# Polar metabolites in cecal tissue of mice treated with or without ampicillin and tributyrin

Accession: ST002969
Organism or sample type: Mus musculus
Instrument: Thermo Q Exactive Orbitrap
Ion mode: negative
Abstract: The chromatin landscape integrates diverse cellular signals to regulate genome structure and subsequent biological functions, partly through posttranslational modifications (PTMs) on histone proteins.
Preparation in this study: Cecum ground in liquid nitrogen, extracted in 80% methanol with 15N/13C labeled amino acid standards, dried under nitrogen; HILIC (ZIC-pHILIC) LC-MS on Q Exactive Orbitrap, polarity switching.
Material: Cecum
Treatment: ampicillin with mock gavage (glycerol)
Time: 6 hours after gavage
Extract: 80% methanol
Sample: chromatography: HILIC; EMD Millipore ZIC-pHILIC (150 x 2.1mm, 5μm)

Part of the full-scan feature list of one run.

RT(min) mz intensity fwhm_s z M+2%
7.97 355.045 6.6e4 13 - -
7.97 61.024 3.7e4 63 - -
7.98 596.779 4.0e4 31 2 -
8.00 327.024 1.4e5 21 - -
8.00 87.045 5.5e4 52 - -
8.00 60.931 3.7e4 10 - -
8.01 489.130 7.0e4 13 1 -
8.04 84.951 2.5e5 23 - -
8.04 279.039 2.3e5 19 1 -
8.04 306.058 2.0e5 21 - -
8.04 251.079 1.3e5 17 - -
8.04 110.025 8.9e4 23 - -
8.04 170.997 8.5e4 50 - -
8.04 311.050 7.6e4 15 - -
8.04 329.021 6.1e4 17 - -
8.04 133.014 4.6e4 85 - -
8.04 172.098 4.4e4 69 - -
8.04 509.114 7.9e4 13 1 4
8.07 170.021 2.5e5 128 - -
8.07 59.025 8.1e4 21 - -
8.07 296.617 7.0e4 17 - -
8.07 265.044 5.0e4 19 - -
8.07 103.015 4.9e4 19 - -
8.07 112.017 4.5e4 17 - -
8.07 244.059 4.5e4 15 - -
8.07 273.073 4.2e4 44 - -
8.07 117.020 3.9e4 23 - -
8.07 280.236 3.8e4 29 - -
8.07 494.122 2.2e5 15 - -
8.07 481.194 2.0e5 21 1 -
8.07 454.151 1.5e5 17 1 5
8.07 525.088 6.3e4 13 1 9
8.07 567.278 5.7e4 19 1 -
8.10 61.008 1.6e5 10 - -
8.10 200.056 1.0e5 19 - -
8.10 69.009 8.8e4 12 - -
8.10 281.036 8.6e4 19 - -
8.10 116.007 7.0e4 63 - -
8.10 88.988 6.3e4 42 - -
8.10 93.010 6.0e4 19 - -
8.10 200.002 3.9e4 21 - -
8.10 435.089 3.6e4 15 - -
8.10 85.004 3.6e4 39 - -
8.11 442.079 1.2e5 21 - -
8.11 535.183 3.8e4 15 - -
8.13 162.023 7.5e4 15 - -
8.13 136.007 4.9e4 12 - -
8.14 443.156 5.1e4 17 1 -
8.16 245.078 9.3e4 19 - -
8.16 122.025 5.3e4 114 - -
8.16 220.028 4.9e4 19 - -
8.16 60.962 3.9e4 31 - -
8.20 128.072 3.9e4 13 - -
8.20 345.228 3.4e4 31 - -
8.23 213.976 2.7e5 25 2 -
8.23 84.991 9.1e4 60 - -
8.26 163.018 2.6e5 25 - -
8.26 379.101 7.5e4 10 - -
8.26 207.051 4.8e4 90 - -
8.29 60.977 1.6e5 12 - -
8.29 136.007 7.3e4 15 - -
8.32 114.936 8.5e4 10 - -
8.32 217.119 5.6e4 36 - -
8.32 185.012 5.6e4 27 - -
8.32 143.108 4.5e4 11 - -
8.36 128.035 2.1e5 131 - -
8.36 294.993 1.6e5 21 - -
8.36 204.066 9.4e4 19 - -
8.36 293.997 3.8e4 31 - -
8.36 61.024 3.6e4 17 - -
8.39 121.052 3.4e5 10 - -
8.39 120.057 3.0e5 10 - -
8.39 136.052 2.9e5 10 - -
8.39 131.036 2.7e5 8 - -
8.39 148.052 2.6e5 10 - -
8.39 130.041 2.6e5 8 - -
8.39 157.052 2.5e5 8 - -
8.39 118.041 2.4e5 10 - -
8.39 134.036 2.4e5 10 - -
8.39 159.068 2.4e5 10 - -
8.39 163.063 2.2e5 10 - -
8.39 122.036 2.2e5 10 - -
8.39 171.068 2.1e5 10 - -
8.39 95.025 2.0e5 10 - -
8.39 108.020 1.8e5 10 - -
8.39 147.068 1.8e5 10 - -
8.39 293.052 1.6e5 15 - -
8.39 72.993 1.5e5 21 - -
8.39 105.046 1.5e5 10 - -
8.39 134.072 1.3e5 10 - -
8.39 136.028 1.3e5 15 - -
8.39 175.062 1.2e5 10 - -
8.39 96.057 1.1e5 8 - -
8.39 173.083 1.1e5 10 - -
8.39 198.078 1.1e5 8 - -
8.39 108.057 1.0e5 10 - -
8.39 144.057 9.2e4 8 - -
8.39 161.083 9.1e4 6 - -
8.39 86.025 9.1e4 35 - -
8.39 172.063 9.0e4 10 - -
8.39 146.072 9.0e4 10 - -
8.39 94.005 8.9e4 6 - -
8.39 177.078 8.1e4 27 - -
8.39 157.013 7.9e4 23 - -
8.39 146.036 7.8e4 6 - -
8.39 160.063 7.8e4 6 - -
8.39 162.079 7.7e4 6 - -
8.39 116.025 7.3e4 10 - -
8.39 84.020 7.1e4 10 - -
8.39 88.988 7.0e4 25 - -
8.39 187.062 6.3e4 8 - -
8.39 94.041 6.2e4 8 - -
8.39 152.047 6.1e4 8 - -
8.39 119.025 5.9e4 10 - -
8.39 140.047 5.8e4 10 - -
8.39 133.041 5.7e4 8 - -
8.39 185.083 5.6e4 8 - -
8.39 113.036 5.6e4 10 - -
8.39 123.020 5.6e4 10 - -
8.39 164.047 5.6e4 10 - -
8.39 309.026 5.4e4 15 - -
8.39 184.063 5.4e4 10 - -
8.39 158.047 5.2e4 8 - -
8.39 173.046 5.2e4 23 - -
8.39 150.031 5.1e4 10 - -
8.39 167.058 4.8e4 29 - -
8.39 191.057 4.7e4 8 - -
8.39 139.051 4.6e4 8 - -
8.39 84.029 4.6e4 17 - -
8.39 119.061 4.1e4 8 - -
8.39 201.077 4.0e4 10 - -
8.39 154.062 3.4e4 8 - -
8.39 447.094 1.1e5 17 1 5
8.39 778.375 4.5e4 21 1 13
8.42 133.052 2.7e5 10 - -
8.42 66.010 2.5e5 8 - -
8.42 72.992 1.8e5 25 - -
8.42 69.009 1.6e5 8 - -
8.42 186.078 1.6e5 10 - -
8.42 90.010 1.5e5 10 - -
8.42 81.046 1.4e5 10 - -
8.42 60.978 1.3e5 10 - -
8.42 138.067 1.3e5 10 - -
8.42 93.010 1.3e5 8 - -
8.42 295.609 1.0e5 13 2 -
8.42 149.047 1.0e5 10 - -
8.42 121.041 9.7e4 8 - -
8.42 162.067 9.5e4 8 - -
8.42 114.020 8.1e4 77 - -
8.42 189.078 7.7e4 10 - -
8.42 213.089 7.2e4 10 - -
8.42 97.041 6.8e4 10 - -
8.42 160.052 6.6e4 8 - -
8.42 200.094 6.4e4 8 - -
8.42 67.030 6.3e4 8 - -
8.42 104.026 6.0e4 10 - -
8.42 138.031 5.3e4 10 - -
8.42 94.030 5.3e4 31 - -
8.42 346.119 5.2e4 19 - -
8.42 137.047 4.4e4 8 - -
8.42 97.005 4.4e4 10 - -
8.42 115.015 4.3e4 8 - -
8.42 125.024 4.0e4 71 - -
8.42 123.068 3.8e4 8 - -
8.42 131.071 3.6e4 54 - -
8.42 135.056 3.4e4 10 - -
8.45 61.008 1.3e5 8 - -
8.45 121.030 1.3e5 99 - -
8.45 60.931 4.3e4 11 - -
8.46 592.226 1.3e5 15 1 8
8.46 637.142 8.5e4 42 1 9
8.48 239.077 2.7e5 17 1 -
8.48 193.072 1.6e5 17 - -
8.48 203.019 8.1e4 23 - -
8.48 393.084 5.2e4 11 - -
8.48 194.049 5.0e4 17 - -
8.48 201.088 4.8e4 19 - -
8.48 371.098 3.9e4 11 - -
8.52 60.977 1.8e5 10 - -
8.52 296.100 4.2e4 29 - -
8.58 126.031 1.3e5 297 - -
8.58 60.978 8.5e4 8 - -
8.58 96.057 6.3e4 15 - -
8.58 173.083 5.3e4 17 - -
8.58 130.051 4.9e4 25 - -
8.58 144.057 4.6e4 36 - -
8.58 202.073 3.6e4 10 - -
8.58 213.089 3.5e4 17 - -
8.59 669.306 5.2e4 40 1 -
8.59 651.158 4.3e4 19 1 10
8.61 61.997 9.5e4 392 - -
8.61 112.040 4.5e4 31 - -
8.64 114.936 9.2e4 31 - -
8.64 179.035 4.6e4 23 - -
8.64 190.051 4.5e4 17 - -
8.68 111.009 2.9e5 36 - -
8.68 99.009 2.8e5 86 - -
8.68 101.025 2.7e5 109 - -
8.71 187.062 4.2e4 27 - -
8.71 669.808 3.9e4 38 - -
